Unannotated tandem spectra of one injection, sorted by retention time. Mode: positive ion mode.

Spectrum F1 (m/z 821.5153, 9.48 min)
(85.0880,18); (130.8946,16); (184.0659,32); (261.2119,14); (332.9931,16); (336.2554,14); (351.2364,18); (453.2177,15); (518.3369,15); (527.3276,15); (543.2791,19); (558.8588,15); (623.2523,16); (670.5075,17); (707.0132,15); (763.5209,21); (790.5544,16); (821.5200,100).

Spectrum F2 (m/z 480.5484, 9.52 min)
(85.0859,4); (140.0588,5); (162.0393,4); (164.9193,4); (172.1139,4); (228.2791,4); (242.2782,6); (256.2886,4); (256.8249,4); (257.2743,4); (270.3078,9); (272.1477,5); (275.0743,4); (283.1680,4); (303.3249,5); (319.1440,4); (337.1040,6); (480.5489,100).

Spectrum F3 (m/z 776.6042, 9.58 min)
(104.0919,23); (178.1016,15); (184.0671,15); (185.0675,28); (185.0908,14); (205.1475,14); (228.9107,15); (256.8145,15); (258.8164,16); (286.2175,20); (313.2684,18); (316.7732,14); (373.2615,16); (445.3842,14); (486.6615,14); (487.2186,14); (768.5787,14); (776.6055,100).

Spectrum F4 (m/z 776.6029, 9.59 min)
(95.0779,14); (104.0927,18); (107.0799,16); (132.0922,18); (140.0684,15); (151.9965,13); (157.0800,13); (158.0982,14); (196.0648,22); (198.8553,13); (359.2502,12); (364.1765,12); (373.7685,19); (432.7037,21); (492.0614,15); (492.2863,13); (772.5103,15); (776.6055,100).

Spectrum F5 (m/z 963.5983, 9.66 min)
(147.0446,8); (196.0198,9); (252.9624,8); (261.7224,8); (337.2669,53); (338.2726,19); (339.2833,13); (415.3925,8); (600.5023,19); (601.5048,15); (617.5162,17); (618.5216,15); (619.5231,8); (620.5222,8); (731.4930,22); (790.5673,33); (791.5694,8); (963.5999,100).

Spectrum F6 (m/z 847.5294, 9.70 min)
(119.0732,22); (129.0448,22); (201.1237,22); (233.2163,22); (285.2961,21); (427.7357,22); (430.6880,27); (471.7802,21); (545.3098,27); (585.5128,32); (607.5042,24); (669.4661,26); (731.4940,85); (732.5016,38); (733.5103,23); (790.5709,100); (791.5691,57); (792.5721,29).

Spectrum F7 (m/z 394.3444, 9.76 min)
(69.0692,4); (106.0537,6); (108.0965,7); (134.0858,40); (135.0908,8); (145.1057,6); (166.1216,5); (184.8797,7); (228.1112,7); (243.1319,5); (275.1373,5); (286.0391,5); (316.8862,5); (322.2467,8); (324.2641,5); (337.1154,4); (338.2661,5); (394.3434,100).

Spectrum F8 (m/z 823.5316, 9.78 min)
(106.0598,13); (107.0778,15); (133.0940,14); (164.0271,15); (184.0664,25); (190.0869,14); (198.1438,14); (225.1722,15); (267.2022,16); (337.2727,27); (338.3245,14); (495.5776,14); (519.3140,20); (521.3092,13); (582.1125,13); (731.4833,22); (790.5625,18); (823.5340,100).

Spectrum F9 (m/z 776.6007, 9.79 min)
(91.0256,8); (184.0607,10); (196.0655,21); (218.1900,8); (243.0761,8); (256.8136,9); (285.3032,10); (316.7755,11); (337.2682,8); (432.6860,10); (434.6936,8); (493.2837,26); (494.2850,18); (521.3001,11); (585.5180,9); (773.5141,100); (774.5243,71); (776.6040,19).

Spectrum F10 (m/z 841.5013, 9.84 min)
(313.7612,10); (333.1878,10); (354.2108,10); (445.2781,12); (493.2837,11); (494.0997,11); (518.8149,12); (521.3030,15); (534.2689,11); (610.5071,11); (725.5353,10); (773.5169,100); (774.5185,76); (775.5249,24); (776.5134,20); (776.5688,10); (790.4460,11); (795.4934,18).

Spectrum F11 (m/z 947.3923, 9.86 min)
(184.0667,10); (195.1245,9); (268.1125,10); (325.2718,22); (381.2416,11); (494.8116,9); (525.8116,8); (530.6301,11); (568.6367,8); (573.7869,9); (633.8760,9); (653.1946,9); (677.6382,10); (749.4990,9); (773.5169,100); (773.6028,10); (774.5161,41); (775.5288,20).

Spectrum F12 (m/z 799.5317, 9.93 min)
(95.0702,12); (133.0924,13); (145.0918,12); (159.1065,15); (169.0892,16); (197.1219,11); (291.1631,10); (325.2104,16); (374.7334,12); (445.3044,14); (494.5688,13); (519.2852,15); (519.3300,11); (521.2992,11); (583.4146,24); (605.3933,85); (605.4994,10); (799.5331,100).

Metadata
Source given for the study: Porites
MS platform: maXis
Method: maXis QTOF
Project: Coral Interface Metabolomics
